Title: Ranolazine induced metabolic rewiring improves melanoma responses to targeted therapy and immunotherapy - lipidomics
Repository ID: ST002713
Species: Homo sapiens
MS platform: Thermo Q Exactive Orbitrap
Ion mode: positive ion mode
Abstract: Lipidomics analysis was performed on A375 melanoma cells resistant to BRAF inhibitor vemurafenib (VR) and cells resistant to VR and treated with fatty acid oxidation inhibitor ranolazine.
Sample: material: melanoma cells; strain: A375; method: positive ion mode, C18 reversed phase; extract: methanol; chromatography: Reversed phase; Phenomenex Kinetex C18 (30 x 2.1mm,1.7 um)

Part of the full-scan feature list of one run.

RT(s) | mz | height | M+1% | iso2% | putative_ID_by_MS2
159 | 780.553 | 8.6e6 | 50 | - |
159 | 605.550 | 7.4e6 | 43 | 10 | C39H73O4+
159 | 882.606 | 2.8e6 | 48 | - |
159 | 865.579 | 1.6e6 | 50 | 21 |
159 | 447.347 | 1.4e6 | 32 | - |
159 | 830.569 | 1.0e6 | 55 | - |
159 | 840.570 | 8.3e5 | 57 | 89 |
159 | 655.566 | 6.0e5 | 53 | - |
159 | 932.621 | 5.8e5 | 59 | 18 | PI 40:4, C49H87O13P [M+NH4]+
159 | 750.566 | 5.0e5 | 49 | - |
160 | 703.575 | 6.4e7 | 44 | 11 |
160 | 1019.786 | 1.8e6 | 70 | 25 |
160 | 978.760 | 1.6e6 | 64 | 22 |
160 | 814.606 | 8.4e5 | 52 | - |
160 | 631.566 | 8.0e5 | 43 | - |
160 | 838.605 | 6.7e5 | 67 | - |
160 | 776.586 | 6.5e5 | - | - |
160 | 862.625 | 5.3e5 | - | - |
160 | 761.628 | 4.4e5 | - | - |
161 | 706.538 | 5.8e7 | 43 | 10 | PC 30:0, C38H76NO8P [M+H]+
161 | 764.591 | 6.4e6 | - | - |
161 | 744.553 | 6.1e6 | 47 | - | C41H78NO8P [M+H]+
161 | 728.522 | 8.7e5 | 43 | - | PC 32:3, C40H74NO8P [M+H]+
161 | 788.590 | 7.5e5 | 41 | - |
161 | 837.668 | 6.9e5 | - | - |
161 | 802.605 | 6.0e5 | - | - |
161 | 816.573 | 5.4e5 | - | - |
161 | 991.755 | 4.0e5 | - | - |
161 | 737.501 | 3.8e5 | - | - |
162 | 729.590 | 3.5e6 | - | - |
162 | 849.669 | 2.3e6 | 47 | - |
162 | 1438.083 | 1.8e6 | 89 | 41 |
162 | 738.507 | 7.2e5 | 47 | - | C41H73NO8P+
162 | 1237.813 | 5.6e5 | 75 | 33 |
162 | 1466.909 | 4.7e5 | - | - |
162 | 856.584 | 3.9e5 | 52 | - |
164 | 732.553 | 1.5e8 | 45 | - |
164 | 806.569 | 2.0e7 | 52 | - | PC 38:6, C46H80NO8P [M+H]+
164 | 790.606 | 1.9e7 | 50 | - |
164 | 1464.099 | 5.2e6 | 83 | 39 |
164 | 1490.115 | 4.5e6 | 86 | - |
164 | 735.563 | 3.2e6 | 13 | - |
164 | 864.622 | 2.8e6 | 50 | - |
164 | 754.536 | 2.5e6 | 43 | - |
164 | 770.569 | 1.9e6 | 52 | - |
164 | 863.684 | 1.1e6 | 48 | - |
164 | 1263.830 | 7.7e5 | 76 | - |
164 | 764.558 | 5.5e5 | - | - |
164 | 1452.098 | 4.9e5 | 80 | - |
164 | 1488.098 | 4.1e5 | 77 | - |
164 | 1462.079 | 3.9e5 | 89 | - |
165 | 758.569 | 1.0e8 | 48 | - | C42H81NO8P+
165 | 782.569 | 2.4e7 | 48 | - |
165 | 816.622 | 1.3e7 | 49 | - |
165 | 832.584 | 1.2e7 | 50 | - |
165 | 720.554 | 7.8e6 | 44 | 12 | C39H79NO8P+
165 | 840.622 | 3.2e6 | 50 | - |
165 | 690.507 | 2.3e6 | 40 | - |
165 | 890.637 | 1.6e6 | 56 | - |
165 | 700.572 | 1.6e6 | 29 | - | HexCer 34:1;O2, C40H77NO8 [M+H]+
165 | 717.590 | 1.1e6 | - | - |
165 | 875.684 | 1.1e6 | 58 | - |
165 | 778.606 | 9.3e5 | 41 | - |
165 | 889.700 | 7.0e5 | 54 | - |
166 | 808.584 | 2.2e7 | 50 | - |
166 | 692.558 | 4.1e6 | 39 | 12 |
166 | 722.512 | 3.3e6 | 50 | - | C41H73NO7P+
166 | 866.637 | 3.3e6 | 52 | - |
166 | 764.522 | 2.7e6 | 46 | - | C41H76NNaO8P+
166 | 690.543 | 2.3e6 | 40 | - | PC O-30:1, C38H76NO7P [M+H]+
167 | 784.584 | 3.0e7 | 49 | - |
167 | 746.569 | 3.0e7 | 47 | - |
167 | 716.523 | 5.4e6 | 45 | - | C39H75NO8P+
167 | 842.637 | 4.0e6 | 53 | - |
167 | 804.622 | 3.7e6 | 46 | 11 |
167 | 740.522 | 3.0e6 | 48 | - |
167 | 716.559 | 2.8e6 | 42 | - |
167 | 790.536 | 1.6e6 | 57 | - |
167 | 892.651 | 8.7e5 | 52 | - |
167 | 1468.923 | 6.4e5 | 76 | - |
167 | 820.584 | 6.4e5 | 54 | - | C47H83NO8P+
167 | 901.700 | 4.8e5 | - | - |
169 | 734.568 | 5.2e7 | 43 | 11 |
169 | 772.584 | 1.8e7 | 48 | - | C43H82NO8P [M+H]+
169 | 718.574 | 1.1e7 | 47 | - | PC O-32:1, C40H80NO7P [M+H]+
169 | 731.606 | 7.9e6 | 48 | 12 |
169 | 766.537 | 7.0e6 | 50 | - |
169 | 792.621 | 4.5e6 | 46 | - |
169 | 742.537 | 3.9e6 | 42 | - | C39H78NNaO8P+
169 | 766.574 | 2.4e6 | 52 | - | PC O-36:5, C44H80NO7P [M+H]+
169 | 830.637 | 2.1e6 | 52 | - |
169 | 1265.845 | 1.2e6 | 75 | 32 |
169 | 851.683 | 6.1e5 | - | - |
169 | 850.639 | 3.7e5 | 66 | - |
170 | 748.527 | 9.4e6 | 50 | - |
170 | 768.589 | 4.8e6 | 46 | - |
170 | 792.589 | 3.7e6 | 50 | - |
170 | 1492.130 | 2.2e6 | 87 | - |
170 | 742.574 | 1.3e6 | 47 | - |
170 | 1467.119 | 7.5e5 | - | - |
170 | 822.600 | 5.6e5 | 65 | - | C47H85NO8P+
171 | 760.584 | 2.9e8 | 47 | 14 | C42H82NO8P [M+H]+
171 | 724.527 | 1.7e7 | 45 | - |
171 | 818.637 | 1.5e7 | 46 | 13 |
171 | 794.604 | 3.8e6 | 53 | - | PC O-38:5, C46H84NO7P [M+H]+
171 | 774.543 | 2.1e6 | 39 | - |
171 | 798.599 | 1.6e6 | 53 | - | C45H85NO8P+
171 | 877.700 | 1.5e6 | 63 | 15 |
171 | 891.715 | 1.0e6 | 57 | - |
171 | 1484.103 | 1.0e6 | 117 | - |
171 | 706.573 | 1.0e6 | 39 | 11 |
171 | 798.540 | 5.5e5 | - | - |
171 | 190.144 | 4.6e5 | - | - |
172 | 786.600 | 1.6e8 | 50 | - |
172 | 718.538 | 2.1e7 | 44 | - |
172 | 810.599 | 1.5e7 | 50 | - | PC 38:4, C46H84NO8P [M+H]+
172 | 750.543 | 1.3e7 | 47 | - |
172 | 844.653 | 8.2e6 | 50 | - |
172 | 834.599 | 7.4e6 | 55 | - | PC 40:6, C48H84NO8P [M+H]+
172 | 749.586 | 2.7e6 | 21 | - |
172 | 732.588 | 1.8e6 | - | - |
172 | 700.528 | 1.4e6 | 55 | - |
172 | 728.604 | 1.3e6 | - | - | HexCer 36:1;O2, C42H81NO8 [M+H]+
172 | 577.518 | 1.1e6 | 40 | - |
172 | 1478.114 | 9.3e5 | 94 | - |
172 | 903.716 | 8.5e5 | 58 | - |
172 | 846.620 | 6.5e5 | 43 | 25 |
172 | 860.616 | 6.1e5 | 55 | - |
172 | 917.732 | 4.6e5 | 67 | - |
172 | 762.537 | 4.1e5 | - | - |
172 | 787.679 | 4.0e5 | - | - |
172 | 536.166 | 3.8e5 | - | - |
174 | 792.553 | 1.1e7 | 53 | - |
174 | 836.615 | 6.1e6 | 57 | - |
174 | 862.632 | 9.7e5 | 54 | - |
174 | 868.650 | 8.3e5 | 61 | - |
174 | 688.526 | 5.0e5 | 45 | - |
174 | 894.667 | 4.1e5 | 54 | 36 |
174 | 1462.080 | 3.9e5 | - | - |
175 | 744.553 | 3.2e7 | 47 | - |
175 | 768.553 | 2.5e7 | 49 | 18 |
175 | 774.600 | 2.0e7 | 46 | 11 |
175 | 720.589 | 1.2e7 | 44 | 11 | PC O-32:0, C40H82NO7P [M+H]+
175 | 744.589 | 1.1e7 | 48 | - |
175 | 812.614 | 9.6e6 | 51 | - |
175 | 794.567 | 9.2e6 | 52 | - |
175 | 726.540 | 2.2e6 | 46 | - |
175 | 538.519 | 2.1e6 | 40 | - | Cer 34:1;O2, C34H67NO3 [M+H]+
175 | 520.509 | 2.1e6 | 39 | - | Cer 34:1;O2, C34H67NO3 [M+H-H2O]+
175 | 738.542 | 1.5e6 | 44 | - |
175 | 603.534 | 1.3e6 | 45 | - | C39H72O5 [M+H-H2O]+
175 | 832.653 | 1.2e6 | 50 | - |
175 | 818.604 | 1.1e6 | 60 | - |
175 | 936.750 | 1.1e6 | 54 | - |
175 | 964.780 | 7.1e5 | 54 | - |
175 | 870.668 | 6.2e5 | 51 | - |
175 | 627.535 | 5.7e5 | - | - |
175 | 778.643 | 5.2e5 | - | - |
175 | 824.614 | 3.8e5 | 73 | - |
175 | 858.666 | 3.8e5 | - | - |
176 | 746.605 | 3.2e7 | 50 | - |
176 | 763.601 | 1.5e7 | 22 | - |
176 | 800.616 | 6.4e6 | 52 | - |
176 | 770.605 | 3.0e6 | 51 | - |
176 | 759.636 | 2.1e6 | 65 | 20 |
176 | 184.073 | 1.9e6 | 6 | - | C5H15NO4P+
176 | 804.658 | 1.5e6 | - | - |
176 | 764.558 | 9.9e5 | 53 | - |
176 | 676.528 | 8.3e5 | - | - |
176 | 821.657 | 7.1e5 | - | - |
177 | 702.543 | 1.4e7 | 44 | - |
177 | 776.558 | 7.2e6 | 52 | - | C45H79NO7P+
177 | 785.653 | 3.3e6 | 57 | - |
177 | 796.620 | 3.2e6 | 51 | - |
177 | 773.624 | 2.6e6 | - | - |
177 | 838.630 | 2.1e6 | 48 | - |
177 | 820.620 | 1.9e6 | 60 | - |
177 | 734.605 | 1.0e6 | 42 | - |
177 | 540.536 | 4.0e5 | - | - |
179 | 788.615 | 1.1e8 | 46 | 12 | PC 36:1, C44H86NO8P [M+H]+
179 | 814.631 | 1.6e7 | 51 | - | PC 38:2, C46H88NO8P [M+H]+
179 | 752.559 | 1.4e7 | 49 | 15 |
179 | 778.574 | 7.0e6 | 50 | - |
179 | 846.668 | 6.4e6 | 46 | 13 |
179 | 811.667 | 6.2e6 | 59 | - |
179 | 728.559 | 3.1e6 | 43 | - |
179 | 537.536 | 1.8e6 | 39 | - |
179 | 822.635 | 1.4e6 | 56 | - |
179 | 758.604 | 1.1e6 | - | - |
179 | 872.685 | 1.0e6 | 46 | - |
179 | 905.731 | 7.9e5 | 44 | - |
179 | 595.588 | 7.5e5 | 34 | - |
179 | 826.631 | 5.1e5 | 41 | - |
179 | 610.184 | 4.9e5 | 62 | - |
179 | 740.556 | 4.1e5 | 39 | - |
179 | 919.747 | 3.8e5 | - | - |
180 | 746.569 | 5.2e7 | 46 | 14 |
180 | 796.582 | 2.2e6 | 48 | - |
180 | 605.550 | 2.2e6 | 44 | - |
180 | 773.654 | 1.0e6 | - | - |
180 | 864.648 | 8.8e5 | 57 | - | PC 42:5, C50H90NO8P [M+H]+
180 | 777.616 | 7.8e5 | - | - |
180 | 1134.788 | 5.3e5 | - | - |
180 | 1491.117 | 4.4e5 | - | - |
180 | 1498.116 | 4.2e5 | 78 | - |
181 | 748.618 | 4.5e6 | 43 | 9 |
181 | 799.669 | 2.9e6 | 52 | - | SM 41:2;O2, C46H91N2O6P [M+H]+
181 | 802.631 | 2.5e6 | 49 | - | PC 37:1, C45H88NO8P [M+H]+
181 | 548.540 | 1.4e6 | 36 | - | Cer 36:1;O2, C36H71NO3 [M+H-H2O]+
181 | 840.647 | 1.3e6 | 61 | - |
181 | 808.665 | 1.1e6 | 50 | - |
181 | 798.635 | 1.0e6 | 28 | - |
181 | 782.649 | 7.4e5 | 50 | - |
181 | 660.578 | 5.5e5 | 44 | - | C38H78NO7+
181 | 523.472 | 4.0e5 | - | - |
182 | 774.637 | 5.8e6 | 47 | - | C44H88NO7P [M+H]+
182 | 772.621 | 5.3e6 | - | - |
182 | 704.555 | 1.6e6 | 36 | - |
182 | 972.734 | 1.4e6 | 62 | - |
182 | 566.551 | 1.4e6 | 50 | - | Cer 36:1;O2, C36H71NO3 [M+H]+
182 | 584.525 | 1.1e6 | 43 | - | DG 32:1, C35H66O5 [M+NH4]+
182 | 946.719 | 7.2e5 | - | - |
182 | 866.663 | 5.1e5 | 46 | - |
184 | 813.684 | 2.5e7 | 54 | - | SM 42:2;O2, C47H93N2O6P [M+H]+
184 | 721.507 | 1.3e7 | 49 | 13 |
184 | 663.454 | 1.2e7 | 48 | 11 |
184 | 787.668 | 1.0e7 | 49 | 12 |
184 | 730.574 | 6.8e6 | 47 | - |
184 | 680.480 | 2.8e6 | 44 | - |
184 | 780.590 | 1.2e6 | 49 | - |
184 | 824.652 | 8.7e5 | 51 | - |
184 | 848.649 | 7.7e5 | - | - |
184 | 796.666 | 7.3e5 | 53 | - |
184 | 610.541 | 6.8e5 | 58 | - |
184 | 804.590 | 6.2e5 | 50 | - | C47H83NO7P+
185 | 816.647 | 5.3e6 | 51 | - | PC 38:1, C46H90NO8P [M+H]+
185 | 565.567 | 3.0e6 | 41 | - |
185 | 842.663 | 2.6e6 | 56 | - | PC 40:2, C48H92NO8P [M+H]+
185 | 623.620 | 1.7e6 | 40 | - |
185 | 850.668 | 9.3e5 | 48 | - | PC O-42:5, C50H92NO7P [M+H]+
185 | 1136.802 | 8.4e5 | 85 | 24 |
185 | 806.605 | 6.6e5 | 55 | - |
185 | 756.588 | 5.5e5 | 56 | - |
186 | 810.682 | 8.2e6 | 48 | - | HexCer 42:2;O2, C48H91NO8 [M+H]+
186 | 784.666 | 5.4e6 | - | - |
186 | 801.685 | 3.6e6 | 49 | 13 |
186 | 792.671 | 1.6e6 | 51 | - |
186 | 766.655 | 1.2e6 | - | - |
186 | 688.609 | 1.2e6 | 39 | - |
186 | 786.675 | 6.1e5 | - | - |
186 | 653.571 | 6.0e5 | 41 | - |
186 | 868.679 | 5.7e5 | 53 | - | PC 42:3, C50H94NO8P [M+H]+
186 | 827.702 | 4.8e5 | - | - |
187 | 551.504 | 6.0e6 | 39 | - | C35H67O4+
187 | 586.541 | 5.7e6 | 40 | - | DG 32:0, C35H68O5 [M+NH4]+
187 | 612.557 | 5.4e6 | 42 | - | DG 34:1, C37H70O5 [M+NH4]+
187 | 974.750 | 1.6e6 | 58 | 22 |
187 | 922.771 | 8.2e5 | 58 | - |
187 | 963.797 | 6.1e5 | 59 | - |
187 | 591.497 | 4.4e5 | - | - |
189 | 638.572 | 2.4e6 | 40 | - | DG 36:2, C39H72O5 [M+NH4]+
189 | 798.682 | 2.2e6 | - | - | HexCer 41:1;O2, C47H91NO8 [M+H]+
189 | 620.598 | 1.2e6 | 43 | - |
189 | 339.290 | 1.1e6 | 21 | - |
189 | 602.588 | 6.6e5 | 40 | - |
189 | 759.610 | 5.8e5 | - | - |
189 | 800.652 | 5.0e5 | - | - |
189 | 662.572 | 4.9e5 | 41 | - |
189 | 594.582 | 4.4e5 | - | - |
189 | 780.670 | 4.4e5 | 54 | - |
190 | 815.699 | 1.5e7 | 52 | 14 |
190 | 646.614 | 1.7e6 | 47 | - |
190 | 844.680 | 1.7e6 | 50 | - | C48H94NO8P [M+H]+
190 | 628.604 | 9.1e5 | - | - |
190 | 852.684 | 4.9e5 | 47 | - |
191 | 812.698 | 1.4e7 | - | - | HexCer 42:1;O2, C48H93NO8 [M+H]+
191 | 794.687 | 3.0e6 | 51 | 15 |
191 | 870.695 | 1.6e6 | 55 | - |
191 | 634.614 | 9.4e5 | 44 | - |
191 | 834.679 | 7.7e5 | 54 | - |
191 | 593.599 | 7.5e5 | 41 | - |
191 | 616.604 | 5.2e5 | - | - | Cer 41:2;O2, C41H79NO3 [M+H-H2O]+
191 | 1416.992 | 4.5e5 | - | - |
191 | 626.572 | 3.9e5 | - | - |
192 | 579.535 | 2.0e7 | 40 | 9 | C37H71O4+
192 | 614.572 | 1.9e7 | 41 | 10 | DG 34:0, C37H72O5 [M+NH4]+
192 | 313.274 | 4.9e6 | 22 | - | C19H37O3+
192 | 619.528 | 1.1e6 | 41 | - |
192 | 555.535 | 1.1e6 | 43 | - |
192 | 597.546 | 1.1e6 | 42 | - | C37H72O5 [M+H]+
192 | 1419.006 | 8.2e5 | 80 | 78 |
192 | 537.524 | 7.6e5 | 33 | - |
192 | 655.599 | 5.2e5 | - | - |
192 | 1443.007 | 5.0e5 | - | - |
192 | 716.641 | 4.7e5 | - | - |
192 | 573.489 | 4.6e5 | 43 | - |
194 | 648.629 | 7.6e6 | 48 | - | Cer 42:2;O2, C42H81NO3 [M+H]+
194 | 630.619 | 4.0e6 | 50 | - |
194 | 622.614 | 3.1e6 | 45 | - |
194 | 640.588 | 2.4e6 | 45 | - | DG 36:1, C39H74O5 [M+NH4]+
194 | 604.603 | 1.9e6 | 42 | - |
194 | 1445.022 | 1.2e6 | 84 | 91 |
194 | 706.683 | 9.1e5 | 45 | - |
194 | 1427.995 | 4.1e5 | 89 | 107 |
195 | 575.504 | 1.9e6 | 41 | - |
195 | 601.520 | 1.9e6 | 40 | - | C39H70O5 [M+H-H2O]+
195 | 846.696 | 8.9e5 | 53 | - | PC 40:0, C48H96NO8P [M+H]+
195 | 1471.038 | 6.6e5 | - | - |
195 | 830.702 | 5.5e5 | - | - | PC O-40:1, C48H96NO7P [M+H]+
196 | 636.630 | 1.7e6 | 46 | - |
196 | 872.710 | 1.5e6 | 57 | - | PC 42:1, C50H98NO8P [M+H]+
196 | 830.663 | 1.4e6 | 52 | - |
196 | 618.619 | 9.6e5 | - | - |
196 | 1473.051 | 7.1e5 | 85 | - |
196 | 898.726 | 5.9e5 | 55 | - | PC 44:2, C52H100NO8P [M+H]+
198 | 607.567 | 1.6e7 | 42 | 9 | C39H75O4+
198 | 642.604 | 1.4e7 | 44 | 10 | DG 36:0, C39H76O5 [M+NH4]+
198 | 650.645 | 9.6e6 | 49 | 11 |
198 | 632.635 | 5.8e6 | 45 | 13 | Cer 42:1;O2, C42H83NO3 [M+H-H2O]+
198 | 341.305 | 5.3e6 | 22 | 3 | C21H41O3+
198 | 577.520 | 2.1e6 | 41 | - |
198 | 603.536 | 1.0e6 | 44 | - |
198 | 708.698 | 9.7e5 | 47 | - |
198 | 1423.037 | 7.6e5 | 78 | - |
198 | 647.559 | 7.0e5 | 43 | - |
198 | 583.567 | 6.0e5 | 41 | - | C37H75O4+
198 | 625.577 | 4.9e5 | - | - |
198 | 668.619 | 4.4e5 | 49 | - |
198 | 683.631 | 4.1e5 | - | - |
200 | 874.722 | 4.3e5 | 53 | - |
201 | 670.636 | 5.7e5 | 41 | - |
201 | 900.742 | 5.3e5 | - | - |
201 | 635.598 | 4.7e5 | - | - |
201 | 696.651 | 4.5e5 | 50 | - |
203 | 383.331 | 5.9e5 | 30 | - |
204 | 882.734 | 2.1e6 | 65 | 22 |
205 | 367.337 | 1.4e6 | 30 | - |
205 | 698.666 | 5.0e5 | 46 | - |
205 | 724.682 | 3.9e5 | 54 | - |
209 | 880.718 | 9.9e5 | 68 | - |
209 | 792.708 | 4.0e5 | 62 | - |
212 | 794.723 | 2.0e6 | 56 | - |
212 | 870.755 | 4.3e5 | 63 | - |
213 | 820.739 | 3.1e6 | 57 | - |
213 | 688.603 | 2.8e6 | 53 | - | CE 20:5, C47H74O2 [M+NH4]+
213 | 846.755 | 2.4e6 | 60 | - |
213 | 896.770 | 1.1e6 | 59 | - |
213 | 808.739 | 8.2e5 | 60 | - |
214 | 848.770 | 2.3e7 | 59 | - | TG 50:2, C53H98O6 [M+NH4]+
214 | 714.618 | 1.7e7 | 55 | - | CE 22:6, C49H76O2 [M+NH4]+
214 | 822.754 | 1.2e7 | 56 | 18 | TG 48:1, C51H96O6 [M+NH4]+
214 | 898.785 | 2.7e6 | 64 | - |
214 | 872.770 | 2.0e6 | 63 | - |
214 | 834.754 | 1.6e6 | 62 | - | C52H96O6 [M+NH4]+
214 | 922.786 | 1.5e6 | 63 | - |
214 | 664.603 | 1.2e6 | - | - | CE 18:3, C45H74O2 [M+NH4]+
214 | 549.488 | 1.2e6 | 38 | - |
214 | 796.737 | 1.2e6 | 56 | - |
214 | 860.770 | 1.2e6 | 56 | - | C54H98O6 [M+NH4]+
214 | 948.801 | 7.8e5 | 56 | - |
214 | 886.785 | 6.0e5 | 68 | - |
214 | 523.472 | 3.8e5 | - | - |
216 | 716.633 | 1.4e7 | 52 | - |
216 | 874.785 | 1.3e7 | 60 | - |
216 | 862.785 | 6.3e6 | 64 | - |
216 | 690.618 | 5.7e6 | 51 | - |
216 | 900.800 | 5.3e6 | 63 | - |
216 | 836.770 | 2.9e6 | 61 | 21 |
216 | 924.800 | 2.8e6 | 65 | - | C59H106NO6+
216 | 666.618 | 2.3e6 | 47 | - |
216 | 742.649 | 1.6e6 | 53 | - | CE 24:6, C51H80O2 [M+NH4]+
216 | 950.816 | 1.4e6 | 64 | - |
216 | 575.504 | 8.0e5 | 40 | - |
216 | 915.815 | 6.6e5 | - | - |
216 | 640.603 | 5.8e5 | - | - | C43H78NO2+
216 | 810.752 | 4.7e5 | - | - |
217 | 876.801 | 4.7e7 | 62 | - |
217 | 850.784 | 2.2e7 | 60 | 18 |
217 | 902.816 | 1.9e7 | 65 | - |
217 | 577.519 | 3.1e6 | 42 | - |
217 | 888.801 | 3.0e6 | 73 | - |
217 | 926.815 | 2.7e6 | 58 | - |
217 | 692.633 | 2.3e6 | 52 | 27 | CE 20:3, C47H78O2 [M+NH4]+
217 | 719.652 | 1.9e6 | - | - |
217 | 952.831 | 1.6e6 | 65 | - |
217 | 946.879 | 9.5e5 | 66 | 29 | C60H116NO6+
217 | 914.816 | 6.7e5 | - | - |
217 | 551.504 | 6.5e5 | 47 | - |
217 | 881.758 | 4.4e5 | - | - |
218 | 369.352 | 5.6e7 | 29 | 4 |
218 | 890.817 | 5.7e6 | 67 | 28 |
218 | 744.665 | 4.3e6 | 55 | - |
218 | 928.831 | 2.4e6 | 65 | - |
218 | 865.804 | 2.1e6 | 30 | - |
218 | 917.830 | 2.0e6 | - | - |
218 | 603.535 | 1.7e6 | 38 | - | C39H72O5 [M+H-H2O]+
218 | 916.832 | 1.5e6 | - | - |
218 | 954.845 | 1.2e6 | 56 | - |
218 | 943.844 | 8.1e5 | - | - |
218 | 1293.217 | 8.0e5 | - | - |
